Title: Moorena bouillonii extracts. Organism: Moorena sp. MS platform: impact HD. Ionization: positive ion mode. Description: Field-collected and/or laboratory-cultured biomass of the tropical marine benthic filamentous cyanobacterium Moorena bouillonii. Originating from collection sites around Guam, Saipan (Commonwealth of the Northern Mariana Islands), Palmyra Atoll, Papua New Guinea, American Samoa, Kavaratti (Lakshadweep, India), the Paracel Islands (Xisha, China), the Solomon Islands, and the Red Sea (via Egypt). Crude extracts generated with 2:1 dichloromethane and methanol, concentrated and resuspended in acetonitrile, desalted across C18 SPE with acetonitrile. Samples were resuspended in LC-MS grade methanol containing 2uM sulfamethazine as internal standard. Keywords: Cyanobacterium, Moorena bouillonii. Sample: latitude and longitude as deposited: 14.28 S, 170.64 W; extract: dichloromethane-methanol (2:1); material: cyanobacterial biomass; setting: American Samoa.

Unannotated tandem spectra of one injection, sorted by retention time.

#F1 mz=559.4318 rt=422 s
Top | 205.102
High | 559.433
Mid | 206.107,557.486,557.448,557.409,107.057,237.129
Low | 281.123,556.448,95.057,135.090,163.125,147.094,556.571,149.110,255.108,231.189

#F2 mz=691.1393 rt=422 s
Top | 691.139
Mid | 357.060,223.047,299.050,355.061,301.048,356.062,688.641
Low | 225.038,300.050,358.061,281.037,224.047,689.514,431.082,689.635,373.088,283.034

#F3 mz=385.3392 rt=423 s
Top | 109.037,97.035
High | 385.338,383.323
Mid | 123.054,367.325,159.095,110.040,135.092,95.055,149.110,81.038,161.110,147.095,185.113,163.089
Low | 98.039,171.095

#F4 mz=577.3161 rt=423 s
Top | 577.316,535.268
High | 536.273
Mid | 507.273,537.275,534.258
Low | 461.230,549.324,109.074,575.415,447.215,574.464

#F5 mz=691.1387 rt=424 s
Top | 691.139
Mid | 357.058,355.060,299.051,223.047,356.064
Low | 301.048,300.051,225.042,224.049,358.058,373.093,431.080,361.018,688.632,281.039,283.036,359.018

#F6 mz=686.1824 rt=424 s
Top | 355.061,299.052,223.047
High | 225.027,356.063,300.052,284.997,429.084
Mid | 281.039,371.092,297.072,224.047,357.060,359.021,301.048,430.088,683.544,285.996

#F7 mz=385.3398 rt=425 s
Top | 109.037,97.035
High | 385.340
Mid | 123.054,95.055,367.326,110.041,81.038,133.076,149.110,145.077,109.073,161.110,177.106,159.094
Low | 107.058,123.090,213.146

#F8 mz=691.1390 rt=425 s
Top | 691.138
Mid | 357.060,355.062,223.048,299.051,356.062,301.048
Low | 300.052,225.039,431.083,416.216,688.630,224.048,358.060,284.998,286.994,227.026,281.037

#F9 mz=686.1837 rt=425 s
Top | 355.061,223.047,299.051
High | 225.027,356.061,284.999,281.039,300.051,357.061,371.093
Mid | 224.048,429.085,359.021,301.048,297.071,683.542,282.040,372.093

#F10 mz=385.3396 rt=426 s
Top | 109.037,97.035
High | 385.338
Mid | 123.054,367.327,110.040,95.056,109.072,163.089,145.078,98.039,159.094
Low | 81.038,147.093,149.110,163.127,83.018,241.178

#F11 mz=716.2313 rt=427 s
Top | 355.061,237.064,359.020
High | 299.050,356.061,429.084,284.998,357.061,371.094
Mid | 238.065,223.047,341.010,360.020,281.040,225.028,430.082,361.019,300.054

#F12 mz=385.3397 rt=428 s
Top | 109.037,97.035
High | 385.339
Mid | 123.054,367.327,110.041,95.056,159.095,147.093,133.076,109.073,163.090,107.057
Low | 255.197,177.107,149.108,241.180,98.039

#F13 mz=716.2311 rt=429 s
Top | 237.064,355.062,359.020
High | 299.051,356.062,284.997,429.083,238.065,223.048,371.094,360.020
Mid | 357.059,300.052,430.085,239.067,341.008,225.028,281.039

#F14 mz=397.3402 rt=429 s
Top | 397.340
High | 395.344,394.340
Mid | 81.037,175.091,209.060,121.073,121.037,109.037,149.109,193.065,261.241,157.081,163.092
Low | 159.097,109.073,179.048,133.077

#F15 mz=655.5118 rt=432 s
Top | 207.081,177.069
High | 623.486,283.139
Mid | 515.407,624.487,547.432,208.083,483.377,178.069,516.410,485.396,253.125,374.255,163.048,453.365,548.435
Low | 653.490

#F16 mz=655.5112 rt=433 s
Top | 207.081,177.069
High | 283.140,623.487
Mid | 655.504,515.405,624.489,208.083,547.433,485.391,163.051,483.376,253.123,178.071,453.366,284.141,548.436,591.461

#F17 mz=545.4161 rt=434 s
Top | 191.085,545.416
Mid | 249.096,267.107,543.471,192.089,543.439,223.114
Low | 116.026,195.081,542.491,135.092,542.404,193.065

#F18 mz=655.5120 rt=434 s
Top | 207.081,177.068
High | 283.138,623.485
Mid | 655.506,208.083,163.051,515.406,547.432,483.374,624.494,485.390,253.128,453.364,178.069,284.142
Low | 239.109,591.464

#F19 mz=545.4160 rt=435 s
Top | 191.085
High | 545.416
Mid | 267.108,192.087,543.432,249.097
Low | 542.406,116.027

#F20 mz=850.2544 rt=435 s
Top | 355.062
High | 371.094,359.020,356.063,299.051,429.083,223.047,357.059
Mid | 372.093,284.998,430.085,341.008,445.114,300.050,297.071,373.086,360.020,361.018

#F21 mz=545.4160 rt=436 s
Top | 191.085
Mid | 192.088,545.415
Low | 267.107,223.114

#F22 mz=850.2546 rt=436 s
Top | 355.061
High | 299.051,356.062,371.094,359.021,429.083,223.047
Mid | 357.058,284.998,372.095,430.085,341.009,360.020,300.051,297.070,445.116,281.038,415.032

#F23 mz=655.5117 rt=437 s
Top | 207.082,177.069
High | 655.506,283.141,623.481
Mid | 515.408,624.489,653.515,576.308,615.175,163.052,311.282,253.126,208.081,375.205,485.402,483.372,613.173

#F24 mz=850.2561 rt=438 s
Top | 355.063
High | 299.049,429.084,356.062,371.094,359.020,223.047,357.058,284.998,360.022,297.069
Mid | 430.083,372.096,445.114,847.525,846.492,341.012,281.037

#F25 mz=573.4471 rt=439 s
Top | 535.268
High | 573.447,319.212
Mid | 571.502,461.230,536.272,534.256,447.213,549.325,570.592,507.270
Low | 570.485,462.233,123.016,181.064,517.256,105.041,95.057

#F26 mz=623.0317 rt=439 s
Top | 623.031,540.004
High | 477.985,558.015,393.964,475.989
Mid | 455.982,331.944,415.966,413.970,541.007,351.952,289.931,457.979
Low | 290.915,478.982,353.948,373.958

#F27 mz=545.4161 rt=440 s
Top | 191.085
Mid | 545.416,192.089
Low | 267.107,223.114

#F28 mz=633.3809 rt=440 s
Top | 633.378
High | 591.331
Mid | 631.496,592.336,375.262,239.073,181.063,630.540
Low | 630.499,374.257,576.309,339.187,123.016,357.197,135.055,547.270,352.166,606.391

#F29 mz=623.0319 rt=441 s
Top | 623.032,540.004
High | 477.986,558.015,475.990
Mid | 393.964,455.984,413.972,415.966,331.944,541.007,351.950,289.931,457.980,269.924,353.948
Low | 559.018,395.960

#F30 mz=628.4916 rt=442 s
Top | 374.259
High | 375.265
Mid | 116.043,628.488
Low | 376.264

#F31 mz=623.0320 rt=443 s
Top | 623.032,540.004
High | 477.985,558.015,393.964
Mid | 475.990,455.983,413.971,415.966,331.945,541.007,351.951,289.931,457.980
Low | 269.925,395.959,478.988,353.948

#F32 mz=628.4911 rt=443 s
Top | 374.259
High | 375.263
Mid | 116.044,628.492

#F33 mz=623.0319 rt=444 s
Top | 623.032,540.004
High | 477.986,558.015
Mid | 475.990,393.964,455.982,413.972,415.966,331.945,541.007,351.952,289.931,457.978
Low | 374.258,290.917,329.949,395.959

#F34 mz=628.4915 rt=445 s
Top | 374.259
High | 375.263
Mid | 116.043,628.492
Low | 98.030

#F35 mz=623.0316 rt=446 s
Top | 623.032,540.004
High | 477.986,558.015,393.964
Mid | 475.990,455.984,413.970,415.966,541.006,331.945,351.951,374.259,289.932,457.977,353.946
Low | 269.923,373.956

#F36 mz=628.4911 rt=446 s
Top | 374.259
High | 375.262
Mid | 116.044,628.491
Low | 98.031

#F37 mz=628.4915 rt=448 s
Top | 374.259
High | 375.262
Mid | 116.044,628.490
Low | 98.031

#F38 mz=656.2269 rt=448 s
Top | 237.064
High | 238.064
Mid | 654.656,239.063,311.089,163.050
Low | 181.053

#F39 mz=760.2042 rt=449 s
Top | 355.062,299.051,223.047
High | 356.062,371.094,284.997,357.059,225.027,281.039,359.021,429.083
Mid | 300.052,372.093,297.070,224.048,301.045,430.085,226.028

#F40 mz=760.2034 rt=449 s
Top | 355.062,299.050,223.047
High | 356.062,371.093,225.027,284.998,357.060,300.050,429.085,281.039,359.020
Mid | 224.047,297.069,373.088,301.048,372.093,282.040

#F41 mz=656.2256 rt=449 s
Top | 237.064
Mid | 238.065,654.652,239.063,163.049,311.086
Low | 374.259

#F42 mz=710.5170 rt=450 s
Top | 432.212
High | 269.174,433.217,710.519
Mid | 122.031,434.216,270.176,368.255
Low | 394.344

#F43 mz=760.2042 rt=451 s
Top | 355.062,299.051,223.048
High | 356.062,371.093,284.998
Mid | 225.028,357.060,359.019,300.050,429.083,281.039,297.072,224.048,372.094,373.086,430.088,341.008

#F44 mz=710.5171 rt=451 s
Top | 432.212
High | 269.174,710.516
Mid | 433.214,122.030,434.214,177.069,270.179,394.342,708.594,368.249
Low | 355.059,707.538

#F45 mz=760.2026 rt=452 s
Top | 355.061,299.051,223.047
High | 356.062,371.093,225.027,284.997,357.060,300.052
Mid | 359.020,281.039,429.085,372.094,297.072,224.048,301.048,373.082,266.986

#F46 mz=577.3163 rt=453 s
Top | 577.315,535.268
High | 536.272
Mid | 507.274,575.463,537.272
Low | 549.321,435.246,461.228,508.277,534.260

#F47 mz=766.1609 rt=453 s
Top | 766.161
Mid | 357.060,223.048,356.064,358.060,301.048,355.062,225.046,300.052,299.052,373.093,224.046,286.996,359.060,361.018
Low | 431.084,372.092,285.999

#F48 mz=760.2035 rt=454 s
Top | 355.061,299.050,223.047
High | 356.062,371.094,284.997,225.027,357.060
Mid | 300.050,429.083,359.020,281.038,224.048,372.095,297.070,373.086,301.048,430.084

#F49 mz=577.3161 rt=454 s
Top | 577.317,535.268
High | 536.274
Mid | 537.275,507.270,575.464
Low | 447.215,574.455,534.256,575.413,435.249,549.318,461.235,508.283

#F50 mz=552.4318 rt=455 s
Top | 550.627
High | 549.450,550.450
Mid | 145.077,171.095,460.366,157.078,119.059,175.129,159.097,173.113,161.111,147.093,183.097,197.111,105.042,121.074,133.078

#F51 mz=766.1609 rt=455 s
Top | 766.160
High | 357.059
Mid | 223.049,299.050,225.044,358.058,301.048,355.064,356.061,300.052,372.093,302.049,373.096,432.077
Low | 224.051,359.057,226.044,286.994

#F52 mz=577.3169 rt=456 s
Top | 577.316,535.268
High | 536.271
Mid | 507.273,575.460
Low | 537.270,534.260,435.247,508.274,447.212,461.228,506.228,549.322,575.302

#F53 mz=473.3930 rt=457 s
Top | 473.393
Mid | 206.135,471.320,209.061,123.015,123.054,177.026,165.107,123.089,181.070,237.137,197.057,345.268,471.365

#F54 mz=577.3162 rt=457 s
Top | 577.315,535.269
High | 536.272
Mid | 575.464
Low | 507.273,537.276,549.320,534.260,461.233,435.248,575.302,575.418,508.280,506.227,533.256

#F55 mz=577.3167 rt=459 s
Top | 577.316,535.268
High | 536.271
Mid | 575.465,507.273,537.275
Low | 534.255,461.230,447.214,575.376,508.273,575.405,575.293

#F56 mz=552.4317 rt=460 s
Top | 550.627
Mid | 256.154,157.081,119.059,185.113,147.093,183.098,211.130,549.442,171.098,209.110,145.076,222.096,105.043
Low | 123.092,177.143,308.187,133.079

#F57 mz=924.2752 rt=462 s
Top | 355.062
High | 371.094,429.083,359.020,356.062,299.050,357.059
Mid | 223.048,372.096,445.111,430.085,284.999,281.038,341.009,360.021,225.026,373.083,431.086

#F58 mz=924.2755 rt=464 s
Top | 355.061
High | 359.021,371.092,356.063,429.082,299.050
Mid | 445.114,430.085,357.059,297.071,372.093,341.011,284.998,373.088,223.047,300.052,281.037,360.020

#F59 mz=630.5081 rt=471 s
Top | 374.259
High | 375.261
Mid | 116.044,630.505,352.168,239.078
Low | 376.267,225.057,123.015,479.269,627.528,98.030,283.255,627.492,120.016,119.060,149.108

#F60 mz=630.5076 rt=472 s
Top | 374.259
High | 375.263
Mid | 116.043,630.508,352.166
Low | 239.072,98.030

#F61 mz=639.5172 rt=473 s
Top | 639.518
Mid | 636.525,637.508
Low | 636.406,637.366,197.060,284.252,637.427,383.246,353.158,235.111,323.139,637.311,255.115,283.258,358.207,209.061,325.158

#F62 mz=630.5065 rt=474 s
Top | 374.259
High | 375.262
Mid | 116.044,630.510
Low | 239.075,98.030,352.169,376.264

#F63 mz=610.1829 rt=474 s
Top | 355.061
High | 299.050,284.997,239.080,356.061,357.058,167.034,266.984
Mid | 607.488,221.068,418.990,281.039,123.016,300.049,285.999,149.022,73.015,210.133

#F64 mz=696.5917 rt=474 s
Top | 696.592
High | 400.276
Mid | 401.282,237.065,429.083,311.286,359.017,177.069
Low | 235.118,694.560,693.568,299.047,485.390,693.474,181.063,693.523,318.231,149.023

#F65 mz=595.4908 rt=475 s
Top | 595.490
High | 593.454
Low | 593.517,181.062,592.497,210.135,224.147,593.282,237.096,365.233,323.135,109.073,255.104,307.174,310.297,197.063,283.104,99.016

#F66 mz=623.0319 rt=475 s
Top | 623.032,540.004
High | 477.986,558.015,621.507,475.990,393.965,455.984
Mid | 413.971,415.967,541.007,289.932,331.943,620.389,353.947,351.952,457.980,239.075

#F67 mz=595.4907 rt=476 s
Top | 595.491
Mid | 593.454,592.496
Low | 593.314,210.133,181.063,224.151,593.387,557.251,295.136,337.157,221.099,209.063,237.093,116.024,135.091,139.049,153.102

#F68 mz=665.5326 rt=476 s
Top | 665.533
High | 495.264,551.329
Mid | 607.391,496.264,439.198,662.415,663.464,283.250,552.331,383.132,608.396,662.537,663.420
Low | 311.283,663.540,440.202,345.207

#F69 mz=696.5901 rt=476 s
Top | 696.590
High | 400.277
Mid | 401.281,429.084,359.020,311.285,237.065,355.062,693.550
Low | 177.069,207.079,356.062,237.095,418.989,485.400,694.546,394.340,123.017

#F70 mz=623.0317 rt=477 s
Top | 623.031,540.005,621.507
High | 477.987,558.014
Mid | 475.990,393.964,415.967,455.984,413.972,541.007,351.952,331.944,620.387,239.073,621.392,289.931
Low | 353.947

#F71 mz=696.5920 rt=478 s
Top | 696.592
High | 400.275
Mid | 359.023,429.084,401.277,311.286,177.069,355.063,237.063,693.564,394.335,207.082
Low | 694.549,430.082,239.083,651.527,318.231,312.288

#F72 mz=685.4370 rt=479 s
Top | 685.437
Low | 685.552

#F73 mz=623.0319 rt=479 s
Top | 623.031,540.003,621.505
High | 477.986,558.015
Mid | 475.988,393.965,455.984,415.967,331.945,413.969,541.006,620.387,366.180,349.189,289.930,269.923,353.946

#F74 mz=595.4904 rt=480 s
Top | 595.491
Mid | 592.502,593.494
Low | 210.131,593.286,224.151,237.094,310.295,123.017,181.065,592.288,239.077,547.275,179.044,267.104,235.117,207.083,347.180
